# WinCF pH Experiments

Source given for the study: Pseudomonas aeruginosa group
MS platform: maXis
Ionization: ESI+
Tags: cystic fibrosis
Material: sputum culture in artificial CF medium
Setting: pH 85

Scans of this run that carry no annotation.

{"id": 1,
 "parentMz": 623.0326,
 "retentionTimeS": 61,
 "peaks": {"168.026": 34, "185.952": 35, "289.949": 30, "353.009": 28, "353.050": 29, "415.980": 29, "419.179": 28, "438.529": 28, "477.993": 58, "505.083": 35, "540.005": 91, "540.069": 44, "541.019": 28, "558.017": 39, "581.071": 29, "619.709": 28, "619.828": 29, "623.038": 100}}

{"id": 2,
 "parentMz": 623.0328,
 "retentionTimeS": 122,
 "peaks": {"177.043": 20, "268.948": 29, "288.933": 25, "345.014": 23, "382.165": 26, "393.900": 23, "415.964": 22, "426.914": 25, "428.946": 23, "455.215": 21, "455.999": 28, "475.990": 23, "540.003": 79, "540.067": 21, "559.328": 27, "617.845": 21, "618.621": 21, "623.036": 100}}

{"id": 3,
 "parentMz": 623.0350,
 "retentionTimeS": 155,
 "peaks": {"136.059": 26, "152.053": 41, "168.062": 24, "185.088": 27, "186.112": 39, "255.955": 29, "266.115": 38, "287.111": 27, "311.155": 29, "331.951": 25, "341.107": 25, "352.210": 29, "358.381": 30, "397.030": 25, "436.178": 27, "455.248": 28, "477.061": 24, "623.032": 100}}

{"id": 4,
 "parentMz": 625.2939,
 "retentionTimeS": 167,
 "peaks": {"116.069": 10, "169.065": 11, "187.113": 24, "244.130": 15, "268.133": 10, "286.141": 17, "356.182": 12, "511.257": 10, "525.107": 10, "540.006": 12, "540.344": 11, "548.986": 11, "556.951": 11, "563.175": 11, "608.232": 10, "622.026": 100, "622.770": 10, "623.033": 38}}

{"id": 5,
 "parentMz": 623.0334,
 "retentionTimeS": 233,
 "peaks": {"116.074": 17, "120.083": 15, "126.056": 17, "166.065": 15, "191.088": 17, "269.936": 15, "319.016": 18, "371.193": 16, "404.956": 17, "408.990": 19, "412.850": 21, "419.138": 16, "432.952": 15, "443.191": 22, "478.056": 15, "539.998": 35, "595.748": 17, "623.038": 100}}

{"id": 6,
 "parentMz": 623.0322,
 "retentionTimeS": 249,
 "peaks": {"104.107": 24, "139.112": 24, "150.091": 27, "271.958": 26, "289.944": 29, "358.998": 25, "369.996": 24, "408.885": 24, "475.995": 24, "477.985": 35, "496.967": 33, "519.665": 29, "539.213": 33, "540.009": 57, "540.127": 29, "558.012": 35, "558.078": 26, "623.036": 100}}

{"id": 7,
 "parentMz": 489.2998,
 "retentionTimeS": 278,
 "peaks": {"152.988": 19, "181.102": 32, "213.049": 21, "257.110": 20, "263.799": 22, "275.061": 22, "334.960": 20, "336.979": 18, "343.155": 20, "369.196": 36, "376.216": 19, "387.207": 22, "415.277": 20, "419.044": 28, "430.313": 19, "470.288": 42, "470.300": 18, "489.305": 100}}

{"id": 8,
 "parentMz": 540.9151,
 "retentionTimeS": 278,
 "peaks": {"153.001": 28, "200.954": 18, "202.953": 9, "210.067": 20, "274.029": 13, "299.108": 6, "352.948": 100, "353.951": 15, "354.947": 86, "355.948": 23, "379.035": 65, "380.038": 21, "381.030": 72, "382.033": 19, "442.927": 9, "459.953": 11, "538.915": 21, "540.914": 54}}

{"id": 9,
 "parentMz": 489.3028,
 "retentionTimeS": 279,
 "peaks": {"119.083": 43, "120.094": 47, "132.062": 37, "179.088": 39, "229.165": 46, "258.931": 34, "261.126": 32, "301.139": 36, "354.940": 34, "355.062": 31, "369.209": 43, "377.242": 41, "413.261": 39, "413.327": 35, "470.292": 75, "471.926": 46, "487.016": 31, "489.299": 100}}

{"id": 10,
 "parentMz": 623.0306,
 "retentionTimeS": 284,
 "peaks": {"211.153": 23, "250.977": 24, "275.200": 27, "282.272": 23, "286.139": 29, "307.066": 24, "337.208": 24, "377.238": 24, "397.090": 26, "413.977": 24, "415.102": 22, "438.895": 24, "463.111": 22, "475.213": 23, "478.005": 32, "504.264": 27, "540.008": 100, "623.033": 95}}

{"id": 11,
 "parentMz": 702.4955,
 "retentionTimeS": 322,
 "peaks": {"119.087": 8, "142.936": 8, "153.818": 7, "161.060": 7, "161.121": 8, "173.075": 8, "184.074": 100, "211.983": 9, "270.086": 8, "288.290": 95, "289.294": 15, "321.234": 14, "326.210": 11, "354.302": 8, "439.141": 8, "586.205": 7, "615.313": 8, "644.203": 8}}

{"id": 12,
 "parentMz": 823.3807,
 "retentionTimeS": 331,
 "peaks": {"249.119": 8, "249.163": 8, "288.285": 8, "293.850": 8, "339.281": 8, "387.038": 11, "408.375": 9, "409.176": 9, "410.175": 8, "410.249": 8, "433.229": 11, "437.194": 100, "437.285": 10, "438.198": 31, "441.240": 10, "523.288": 8, "570.202": 9, "717.006": 8}}

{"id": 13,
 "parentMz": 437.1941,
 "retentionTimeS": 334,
 "peaks": {"107.091": 6, "119.096": 4, "121.095": 6, "136.092": 4, "157.104": 5, "159.021": 5, "161.131": 5, "191.058": 5, "206.932": 4, "231.092": 4, "245.107": 5, "261.011": 5, "303.121": 10, "319.198": 5, "338.214": 6, "340.924": 5, "344.151": 5, "437.195": 100}}

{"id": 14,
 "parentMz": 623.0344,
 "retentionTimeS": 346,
 "peaks": {"120.093": 56, "184.078": 53, "248.978": 55, "283.034": 47, "286.179": 52, "292.186": 47, "324.196": 45, "353.954": 48, "432.861": 45, "437.190": 55, "475.244": 47, "475.989": 51, "503.070": 46, "540.010": 70, "549.098": 48, "566.335": 48, "621.085": 48, "623.029": 100}}

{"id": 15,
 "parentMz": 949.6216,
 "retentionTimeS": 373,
 "peaks": {"104.104": 20, "122.099": 8, "147.062": 9, "184.073": 33, "279.237": 9, "468.304": 9, "470.212": 8, "496.340": 100, "497.343": 34, "498.261": 11, "498.352": 9, "518.320": 26, "519.311": 13, "544.344": 9, "560.300": 9, "635.233": 9, "735.167": 9, "945.744": 10}}

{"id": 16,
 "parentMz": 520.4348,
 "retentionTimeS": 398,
 "peaks": {"104.107": 10, "124.998": 7, "133.085": 9, "149.130": 5, "172.946": 5, "184.072": 46, "225.126": 5, "230.798": 6, "242.283": 100, "243.286": 19, "244.291": 8, "257.072": 5, "265.266": 5, "288.170": 5, "318.207": 5, "318.306": 5, "373.118": 7, "459.264": 5}}

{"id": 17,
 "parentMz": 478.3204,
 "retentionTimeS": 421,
 "peaks": {"118.076": 8, "138.997": 10, "140.028": 10, "169.058": 9, "184.074": 10, "195.121": 9, "238.892": 9, "267.274": 9, "269.055": 8, "273.179": 9, "281.101": 9, "293.243": 9, "297.236": 11, "321.237": 9, "337.365": 8, "344.279": 9, "380.155": 11, "478.322": 100}}

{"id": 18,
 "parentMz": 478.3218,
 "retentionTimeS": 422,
 "peaks": {"139.130": 11, "140.063": 8, "197.025": 10, "199.045": 12, "216.876": 9, "237.030": 9, "242.887": 10, "249.053": 9, "270.308": 9, "297.233": 15, "299.069": 11, "325.998": 9, "329.205": 9, "343.229": 10, "434.260": 9, "437.992": 11, "458.405": 9, "478.321": 100}}

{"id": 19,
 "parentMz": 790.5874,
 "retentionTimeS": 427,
 "peaks": {"103.006": 3, "117.090": 5, "124.999": 5, "133.085": 12, "177.112": 9, "184.073": 100, "185.076": 13, "186.076": 5, "221.139": 4, "271.263": 5, "309.188": 5, "315.299": 4, "605.559": 3, "647.497": 3, "652.537": 3, "774.560": 3, "787.607": 4, "787.649": 4}}

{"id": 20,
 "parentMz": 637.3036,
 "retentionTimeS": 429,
 "peaks": {"164.930": 14, "173.079": 13, "181.097": 18, "184.071": 100, "185.071": 17, "229.185": 12, "270.315": 17, "317.140": 14, "319.300": 13, "344.258": 14, "353.262": 13, "377.316": 19, "393.075": 13, "446.275": 13, "525.173": 18, "581.243": 61, "582.240": 15, "637.306": 17}}

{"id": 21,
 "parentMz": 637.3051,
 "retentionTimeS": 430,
 "peaks": {"164.922": 19, "165.165": 20, "184.072": 100, "185.073": 28, "185.107": 18, "219.148": 19, "257.222": 17, "270.318": 26, "286.307": 18, "300.329": 17, "327.011": 18, "350.120": 24, "393.096": 33, "433.167": 19, "525.182": 23, "575.511": 24, "581.243": 28, "635.319": 21}}

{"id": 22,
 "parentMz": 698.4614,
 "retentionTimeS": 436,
 "peaks": {"125.005": 14, "184.072": 100, "222.085": 16, "239.088": 14, "333.245": 14, "333.292": 18, "336.340": 17, "340.047": 16, "346.276": 14, "347.255": 18, "366.201": 14, "376.266": 14, "377.381": 14, "401.263": 18, "581.238": 17, "612.367": 14, "660.288": 14, "664.451": 37}}

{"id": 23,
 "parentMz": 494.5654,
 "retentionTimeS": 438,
 "peaks": {"46.046": 13, "97.110": 13, "112.017": 12, "133.084": 22, "141.063": 14, "142.952": 13, "184.072": 40, "192.076": 12, "195.127": 13, "215.132": 15, "240.261": 13, "243.290": 12, "270.317": 14, "283.177": 17, "346.910": 13, "393.229": 13, "464.207": 12, "494.566": 100}}

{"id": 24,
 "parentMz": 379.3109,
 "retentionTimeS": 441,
 "peaks": {"111.054": 10, "111.081": 9, "125.065": 13, "149.019": 8, "150.023": 9, "153.085": 10, "181.976": 9, "182.085": 19, "184.980": 8, "200.157": 9, "255.142": 9, "272.326": 9, "337.213": 9, "339.128": 7, "341.244": 8, "355.220": 8, "360.341": 8, "379.313": 100}}

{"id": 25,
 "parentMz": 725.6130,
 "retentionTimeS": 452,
 "peaks": {"122.907": 14, "152.145": 12, "184.072": 41, "270.312": 16, "283.017": 12, "314.269": 13, "322.290": 16, "373.294": 12, "374.305": 100, "374.713": 12, "375.307": 46, "376.216": 12, "391.272": 13, "543.484": 14, "666.501": 12, "667.393": 12, "668.499": 22, "723.535": 13}}

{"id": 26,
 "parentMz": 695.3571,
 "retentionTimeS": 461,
 "peaks": {"102.059": 14, "124.998": 11, "164.920": 12, "184.073": 100, "185.075": 12, "212.934": 14, "262.178": 15, "311.310": 14, "321.229": 11, "376.281": 12, "376.320": 12, "379.282": 13, "423.389": 13, "536.383": 13, "550.492": 16, "552.504": 22, "581.244": 23, "637.309": 11}}

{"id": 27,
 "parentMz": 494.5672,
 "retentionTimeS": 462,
 "peaks": {"107.091": 5, "133.087": 7, "140.067": 12, "175.113": 4, "177.113": 8, "182.948": 5, "184.075": 4, "187.150": 5, "194.046": 5, "225.177": 5, "248.163": 5, "322.345": 7, "333.169": 4, "336.213": 5, "343.200": 5, "440.296": 5, "474.664": 4, "494.566": 100}}

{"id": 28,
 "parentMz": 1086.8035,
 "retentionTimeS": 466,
 "peaks": {"173.093": 11, "184.073": 18, "435.906": 11, "445.340": 11, "450.341": 14, "454.290": 13, "461.247": 10, "721.088": 10, "734.577": 10, "755.534": 11, "756.558": 17, "780.549": 46, "781.552": 12, "782.564": 100, "783.561": 20, "784.538": 14, "784.585": 19, "808.574": 10}}

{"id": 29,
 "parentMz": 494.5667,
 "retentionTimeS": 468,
 "peaks": {"109.100": 3, "140.068": 3, "142.101": 3, "153.128": 3, "184.073": 3, "196.103": 3, "211.136": 4, "225.079": 3, "292.220": 4, "293.196": 4, "307.115": 3, "340.359": 4, "349.325": 3, "379.133": 4, "383.788": 3, "388.279": 4, "441.394": 3, "494.566": 100}}

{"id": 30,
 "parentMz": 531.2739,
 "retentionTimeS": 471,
 "peaks": {"117.072": 10, "119.085": 100, "120.088": 21, "130.062": 13, "133.064": 22, "148.059": 10, "157.099": 15, "178.116": 13, "185.088": 9, "195.099": 9, "229.192": 10, "237.110": 10, "252.156": 9, "258.282": 10, "263.126": 21, "272.125": 12, "296.062": 18, "335.251": 10}}

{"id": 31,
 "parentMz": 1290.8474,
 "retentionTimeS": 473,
 "peaks": {"104.105": 15, "184.071": 47, "497.238": 17, "637.301": 29, "638.312": 29, "654.312": 12, "656.329": 12, "756.055": 12, "756.553": 34, "758.566": 63, "759.573": 54, "760.591": 100, "760.705": 25, "761.589": 53, "762.540": 14, "762.598": 31, "763.534": 12, "765.606": 12}}

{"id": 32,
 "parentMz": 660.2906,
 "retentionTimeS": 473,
 "peaks": {"112.053": 30, "119.085": 27, "123.114": 35, "133.085": 30, "187.008": 29, "260.183": 27, "261.178": 31, "280.266": 51, "301.080": 29, "305.220": 27, "331.235": 38, "342.309": 30, "363.366": 38, "366.300": 44, "377.328": 30, "584.262": 29, "600.493": 29, "660.292": 100}}

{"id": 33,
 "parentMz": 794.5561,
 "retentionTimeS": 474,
 "peaks": {"110.951": 14, "156.114": 13, "184.074": 100, "185.078": 29, "238.083": 15, "295.225": 16, "345.143": 15, "376.335": 14, "495.405": 23, "496.441": 19, "535.436": 37, "599.494": 15, "635.524": 35, "637.426": 15, "651.538": 27, "654.538": 24, "655.562": 22, "791.582": 13}}

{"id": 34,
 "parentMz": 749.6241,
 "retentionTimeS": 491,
 "peaks": {"68.978": 3, "118.872": 3, "146.982": 3, "147.113": 3, "156.196": 3, "184.073": 100, "184.106": 3, "185.075": 13, "204.083": 3, "218.119": 3, "265.252": 4, "339.283": 3, "387.287": 3, "604.528": 3, "605.551": 11, "606.556": 9, "607.555": 3, "749.618": 5}}

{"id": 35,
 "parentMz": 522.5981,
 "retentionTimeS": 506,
 "peaks": {"52.991": 7, "120.993": 8, "133.087": 14, "140.145": 8, "159.106": 7, "183.211": 10, "184.077": 8, "229.149": 11, "256.263": 7, "275.223": 8, "282.275": 7, "339.303": 7, "391.788": 7, "397.339": 7, "485.333": 7, "492.537": 8, "520.612": 8, "522.595": 100}}

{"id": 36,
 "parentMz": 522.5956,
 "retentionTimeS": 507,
 "peaks": {"96.090": 10, "129.064": 10, "132.826": 10, "177.159": 9, "222.088": 12, "233.229": 10, "265.179": 11, "266.258": 12, "282.315": 10, "300.300": 11, "333.284": 9, "449.455": 11, "479.264": 9, "505.216": 11, "520.356": 10, "520.573": 10, "520.621": 12, "522.598": 100}}

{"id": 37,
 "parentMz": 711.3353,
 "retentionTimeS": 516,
 "peaks": {"122.099": 11, "133.087": 13, "136.903": 11, "171.108": 10, "184.046": 12, "184.073": 100, "185.118": 10, "186.081": 17, "241.214": 14, "249.163": 10, "264.261": 11, "295.252": 11, "338.271": 11, "383.440": 11, "401.335": 11, "480.513": 11, "653.279": 15, "655.472": 11}}

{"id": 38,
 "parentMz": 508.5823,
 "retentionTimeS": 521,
 "peaks": {"111.077": 19, "112.110": 13, "141.164": 13, "164.925": 15, "168.080": 15, "176.151": 16, "210.187": 14, "251.138": 15, "253.104": 13, "253.224": 12, "310.122": 15, "312.331": 13, "334.302": 14, "340.352": 14, "359.341": 13, "421.339": 13, "506.568": 13, "508.579": 100}}

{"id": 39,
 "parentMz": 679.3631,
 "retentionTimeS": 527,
 "peaks": {"193.039": 19, "209.105": 21, "209.128": 19, "223.049": 25, "271.214": 42, "272.040": 20, "335.177": 63, "393.332": 19, "413.270": 21, "456.526": 20, "509.189": 100, "510.183": 29, "565.249": 29, "566.246": 22, "621.314": 43, "622.314": 24, "643.289": 29, "676.516": 18}}

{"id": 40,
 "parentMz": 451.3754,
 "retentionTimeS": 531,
 "peaks": {"107.050": 57, "111.117": 77, "137.096": 53, "171.051": 64, "224.238": 58, "226.252": 84, "243.209": 54, "250.115": 56, "251.219": 66, "254.282": 54, "256.263": 59, "258.278": 63, "282.315": 77, "324.364": 58, "380.380": 63, "431.299": 57, "436.505": 70, "451.375": 100}}

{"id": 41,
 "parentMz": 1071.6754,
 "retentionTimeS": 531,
 "peaks": {"168.069": 6, "184.070": 9, "446.358": 11, "450.353": 9, "451.375": 100, "452.378": 32, "454.497": 20, "494.573": 9, "638.228": 7, "643.292": 88, "644.296": 29, "646.296": 7, "661.300": 8, "740.525": 8, "756.572": 9, "760.573": 7, "783.562": 7, "983.876": 7}}

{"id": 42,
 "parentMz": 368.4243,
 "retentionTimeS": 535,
 "peaks": {"97.100": 12, "101.063": 17, "124.115": 15, "125.000": 15, "133.099": 13, "147.079": 12, "151.154": 11, "161.133": 11, "184.076": 17, "208.206": 13, "241.130": 13, "264.267": 11, "266.287": 14, "267.271": 13, "324.325": 11, "348.326": 13, "352.354": 41, "368.425": 100}}

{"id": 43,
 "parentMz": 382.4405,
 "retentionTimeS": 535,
 "peaks": {"62.980": 8, "105.077": 9, "109.104": 8, "127.127": 9, "130.161": 9, "137.129": 7, "141.161": 9, "144.136": 8, "150.135": 10, "186.217": 9, "191.207": 8, "205.194": 7, "219.083": 9, "242.285": 8, "255.094": 8, "257.107": 7, "270.315": 14, "382.441": 100}}

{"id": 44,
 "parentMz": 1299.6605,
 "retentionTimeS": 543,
 "peaks": {"184.074": 13, "241.050": 16, "481.299": 12, "482.299": 11, "624.310": 11, "675.512": 33, "676.513": 37, "677.525": 15, "677.637": 11, "679.361": 100, "680.372": 53, "681.375": 18, "682.369": 14, "683.236": 14, "760.562": 18, "806.587": 14, "1102.967": 12, "1171.221": 13}}

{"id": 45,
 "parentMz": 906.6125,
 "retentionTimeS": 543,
 "peaks": {"146.107": 10, "184.072": 13, "209.090": 10, "283.288": 10, "286.312": 35, "287.322": 20, "289.170": 18, "313.280": 11, "335.173": 18, "451.372": 12, "477.326": 11, "494.563": 25, "495.570": 10, "510.195": 14, "603.521": 12, "621.309": 100, "621.402": 12, "622.314": 31}}

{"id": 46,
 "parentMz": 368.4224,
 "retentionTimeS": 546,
 "peaks": {"105.070": 7, "127.111": 7, "129.129": 6, "130.064": 5, "131.083": 6, "135.120": 9, "151.066": 5, "182.187": 7, "184.075": 10, "198.220": 8, "202.118": 6, "213.112": 6, "266.160": 6, "293.130": 6, "297.215": 6, "305.882": 8, "352.399": 7, "368.422": 100}}

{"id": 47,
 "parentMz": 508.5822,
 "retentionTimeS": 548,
 "peaks": {"147.118": 11, "169.102": 9, "177.112": 9, "206.197": 9, "254.285": 14, "256.260": 13, "257.311": 15, "258.282": 11, "268.302": 9, "270.318": 10, "282.314": 9, "326.297": 10, "375.202": 12, "377.176": 9, "491.435": 11, "495.515": 9, "506.570": 16, "508.582": 100}}

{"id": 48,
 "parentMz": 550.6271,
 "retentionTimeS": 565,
 "peaks": {"121.062": 9, "131.086": 9, "140.065": 13, "161.143": 12, "162.995": 9, "226.248": 10, "228.842": 11, "242.097": 12, "255.280": 11, "270.319": 11, "283.274": 12, "286.304": 10, "300.317": 10, "482.529": 9, "520.435": 11, "548.453": 9, "548.492": 9, "550.626": 100}}

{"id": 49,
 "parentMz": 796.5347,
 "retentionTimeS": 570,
 "peaks": {"104.107": 13, "109.060": 8, "124.077": 9, "184.073": 100, "185.075": 15, "226.156": 8, "226.282": 8, "268.068": 9, "383.378": 8, "427.468": 8, "494.565": 14, "536.491": 9, "615.495": 9, "653.545": 10, "655.551": 15, "699.552": 9, "783.596": 9, "796.534": 10}}

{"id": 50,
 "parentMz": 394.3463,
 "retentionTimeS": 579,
 "peaks": {"99.079": 23, "107.089": 17, "109.104": 22, "125.067": 23, "130.083": 20, "151.030": 16, "182.129": 18, "184.075": 21, "207.112": 20, "217.196": 17, "243.092": 17, "247.097": 19, "272.155": 26, "319.312": 16, "324.261": 20, "376.351": 17, "385.148": 23, "394.348": 100}}

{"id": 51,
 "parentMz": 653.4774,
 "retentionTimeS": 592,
 "peaks": {"121.098": 11, "180.141": 9, "196.100": 9, "216.078": 10, "252.268": 27, "259.276": 11, "264.269": 100, "265.273": 27, "282.278": 25, "283.279": 13, "317.217": 13, "337.291": 10, "353.274": 9, "355.354": 12, "397.312": 9, "411.478": 10, "651.511": 11, "653.474": 27}}

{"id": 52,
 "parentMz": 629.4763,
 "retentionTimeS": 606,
 "peaks": {"120.085": 16, "131.093": 18, "149.136": 15, "175.147": 14, "183.139": 13, "187.144": 13, "234.973": 14, "252.278": 16, "264.265": 17, "286.311": 14, "291.165": 13, "311.262": 16, "335.262": 14, "373.235": 19, "510.547": 18, "626.384": 22, "627.653": 17, "629.478": 100}}

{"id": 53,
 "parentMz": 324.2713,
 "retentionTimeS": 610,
 "peaks": {"99.013": 12, "100.024": 9, "112.031": 9, "116.054": 11, "122.071": 10, "159.053": 9, "182.869": 9, "183.135": 9, "186.218": 10, "212.104": 10, "228.115": 8, "241.118": 9, "250.152": 8, "256.145": 11, "265.273": 9, "281.151": 9, "322.306": 17, "324.272": 100}}

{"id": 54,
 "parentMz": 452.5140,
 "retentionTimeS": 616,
 "peaks": {"95.090": 16, "111.112": 18, "226.249": 23, "228.276": 15, "230.265": 18, "254.280": 24, "256.296": 22, "267.282": 19, "282.315": 22, "296.292": 15, "322.285": 18, "365.016": 16, "395.184": 16, "395.386": 35, "408.451": 26, "450.412": 23, "450.502": 32, "452.518": 100}}

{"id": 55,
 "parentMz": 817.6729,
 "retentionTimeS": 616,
 "peaks": {"165.087": 5, "184.071": 100, "185.075": 9, "209.102": 13, "225.220": 6, "279.098": 7, "309.234": 7, "321.190": 5, "401.333": 5, "403.294": 6, "438.488": 16, "439.499": 6, "494.555": 8, "510.559": 10, "538.585": 9, "814.807": 6, "815.535": 6, "815.682": 8}}

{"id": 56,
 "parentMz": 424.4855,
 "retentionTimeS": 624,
 "peaks": {"78.099": 12, "100.078": 15, "155.114": 16, "166.170": 12, "167.147": 11, "172.173": 11, "179.141": 11, "185.093": 11, "193.121": 11, "209.083": 11, "291.193": 11, "296.329": 15, "315.202": 13, "364.266": 15, "367.216": 12, "378.349": 12, "422.436": 14, "424.483": 100}}

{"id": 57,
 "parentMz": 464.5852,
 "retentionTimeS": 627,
 "peaks": {"90.916": 100, "109.120": 74, "113.118": 77, "145.941": 65, "147.105": 74, "155.165": 65, "186.139": 74, "192.212": 88, "201.234": 72, "240.296": 75, "249.762": 79, "279.209": 80, "293.256": 73, "335.326": 67, "347.390": 93, "420.507": 78, "444.497": 64, "462.559": 89}}

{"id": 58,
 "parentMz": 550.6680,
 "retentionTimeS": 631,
 "peaks": {"127.161": 11, "205.129": 9, "226.272": 16, "252.281": 23, "254.299": 21, "256.284": 17, "262.281": 12, "264.203": 11, "264.287": 92, "272.271": 10, "282.294": 15, "282.332": 24, "355.200": 11, "476.546": 12, "482.564": 15, "493.600": 12, "506.530": 10, "550.666": 100}}

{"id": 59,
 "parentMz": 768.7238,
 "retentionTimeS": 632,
 "peaks": {"109.125": 10, "119.111": 10, "164.046": 9, "175.186": 10, "184.116": 21, "203.222": 8, "267.330": 9, "330.351": 21, "341.380": 43, "342.384": 13, "464.406": 8, "604.662": 8, "625.657": 15, "626.659": 10, "627.676": 100, "628.678": 52, "629.683": 27, "766.755": 10}}

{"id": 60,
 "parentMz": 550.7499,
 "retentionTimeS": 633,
 "peaks": {"110.127": 11, "121.123": 10, "124.935": 13, "151.190": 13, "155.082": 12, "183.801": 10, "189.204": 10, "228.282": 11, "255.287": 13, "256.311": 10, "264.328": 94, "265.331": 10, "282.343": 15, "489.576": 11, "506.688": 11, "518.613": 10, "534.702": 10, "550.750": 100}}

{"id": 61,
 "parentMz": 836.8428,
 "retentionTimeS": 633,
 "peaks": {"117.119": 13, "146.132": 14, "179.181": 13, "184.113": 100, "185.119": 22, "221.134": 11, "243.232": 13, "260.195": 14, "264.329": 12, "291.263": 11, "297.295": 16, "313.177": 11, "427.403": 11, "524.596": 11, "617.691": 12, "682.048": 15, "833.156": 12, "836.841": 43}}

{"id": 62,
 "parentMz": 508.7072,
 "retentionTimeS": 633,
 "peaks": {"109.127": 3, "137.165": 3, "165.168": 3, "194.218": 3, "253.084": 3, "255.046": 3, "264.330": 3, "287.300": 3, "373.699": 3, "403.701": 4, "420.403": 5, "447.410": 4, "448.405": 4, "469.500": 4, "492.671": 4, "506.653": 5, "506.688": 7, "508.707": 100}}

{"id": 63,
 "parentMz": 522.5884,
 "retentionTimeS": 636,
 "peaks": {"132.108": 11, "135.120": 13, "163.159": 11, "218.986": 17, "250.266": 65, "254.295": 29, "264.279": 19, "265.284": 19, "268.275": 38, "268.310": 12, "278.316": 11, "284.311": 13, "333.346": 12, "447.438": 12, "459.971": 13, "505.485": 11, "520.610": 30, "522.592": 100}}

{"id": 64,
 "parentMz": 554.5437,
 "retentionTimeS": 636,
 "peaks": {"135.125": 9, "144.089": 9, "204.189": 9, "214.240": 7, "229.083": 8, "248.765": 8, "252.283": 42, "253.288": 11, "254.297": 19, "264.280": 100, "265.285": 14, "272.287": 8, "282.294": 22, "282.331": 15, "285.311": 8, "299.233": 7, "519.527": 9, "551.673": 10}}

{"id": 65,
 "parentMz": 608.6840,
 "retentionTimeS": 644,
 "peaks": {"127.123": 10, "221.090": 10, "264.270": 10, "268.305": 22, "282.321": 100, "283.327": 44, "285.017": 20, "355.077": 23, "356.081": 14, "415.051": 16, "438.510": 11, "492.561": 15, "495.537": 10, "520.596": 30, "591.639": 17, "606.573": 13, "606.710": 34, "608.676": 11}}

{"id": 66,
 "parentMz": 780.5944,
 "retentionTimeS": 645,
 "peaks": {"112.081": 14, "146.991": 48, "184.083": 100, "438.529": 19, "494.559": 57, "495.559": 28, "509.614": 17, "522.597": 16, "523.588": 18, "538.621": 16, "597.522": 19, "598.322": 16, "600.544": 15, "721.514": 18, "777.590": 16, "778.607": 19, "778.869": 15, "780.594": 47}}

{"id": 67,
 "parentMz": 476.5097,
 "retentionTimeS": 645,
 "peaks": {"95.093": 9, "111.127": 11, "125.116": 10, "139.148": 9, "166.105": 9, "197.218": 10, "200.220": 11, "219.139": 8, "246.832": 9, "256.279": 16, "268.132": 10, "269.204": 10, "315.250": 8, "429.395": 8, "432.882": 9, "438.533": 8, "473.524": 24, "476.508": 100}}

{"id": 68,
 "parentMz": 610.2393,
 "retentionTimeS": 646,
 "peaks": {"149.059": 15, "167.071": 22, "221.104": 18, "239.115": 48, "240.115": 16, "267.023": 10, "282.340": 59, "283.346": 17, "285.034": 25, "299.089": 21, "300.088": 24, "345.009": 10, "355.102": 100, "356.104": 47, "357.096": 12, "415.073": 14, "419.031": 16, "607.749": 15}}

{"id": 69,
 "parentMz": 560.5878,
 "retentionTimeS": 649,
 "peaks": {"113.115": 16, "121.088": 12, "124.108": 13, "133.090": 17, "135.134": 15, "136.046": 16, "166.121": 27, "189.154": 18, "265.765": 13, "333.289": 17, "401.342": 13, "409.745": 15, "500.810": 17, "517.593": 16, "530.029": 15, "557.546": 19, "558.652": 13, "560.588": 100}}

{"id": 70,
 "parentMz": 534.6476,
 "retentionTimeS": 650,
 "peaks": {"107.101": 8, "123.113": 7, "125.120": 9, "196.161": 7, "217.903": 9, "224.279": 12, "240.304": 7, "242.287": 7, "252.305": 28, "256.301": 13, "264.309": 100, "282.323": 34, "286.356": 13, "295.335": 13, "494.605": 14, "515.574": 7, "520.660": 21, "534.640": 17}}

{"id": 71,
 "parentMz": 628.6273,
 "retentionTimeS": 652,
 "peaks": {"109.128": 7, "110.094": 7, "132.132": 8, "157.989": 7, "178.153": 9, "179.149": 10, "190.145": 7, "202.214": 7, "263.302": 9, "264.323": 11, "313.336": 12, "314.353": 7, "355.353": 9, "560.500": 7, "560.623": 100, "561.630": 39, "562.628": 22, "581.712": 9}}

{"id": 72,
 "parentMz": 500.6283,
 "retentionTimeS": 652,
 "peaks": {"132.126": 21, "133.092": 32, "134.111": 28, "149.163": 23, "174.142": 24, "224.085": 26, "232.176": 35, "233.281": 26, "237.224": 21, "241.758": 26, "264.324": 43, "348.418": 22, "392.437": 24, "458.383": 21, "461.538": 21, "497.657": 100, "498.504": 32, "498.668": 35}}

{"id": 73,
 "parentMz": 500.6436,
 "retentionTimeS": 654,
 "peaks": {"84.071": 21, "97.091": 26, "97.128": 26, "107.114": 26, "111.143": 23, "121.144": 22, "132.134": 26, "133.099": 89, "164.115": 23, "232.188": 26, "264.333": 71, "341.146": 32, "348.419": 42, "354.354": 23, "409.443": 22, "497.677": 79, "498.514": 41, "498.670": 100}}

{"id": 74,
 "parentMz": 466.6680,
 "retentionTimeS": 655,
 "peaks": {"113.104": 5, "125.136": 5, "132.139": 5, "149.027": 5, "163.192": 5, "182.153": 4, "185.222": 5, "189.218": 4, "200.253": 4, "247.940": 4, "270.939": 4, "341.341": 6, "342.116": 4, "394.395": 5, "402.363": 6, "440.246": 6, "464.651": 40, "466.667": 100}}
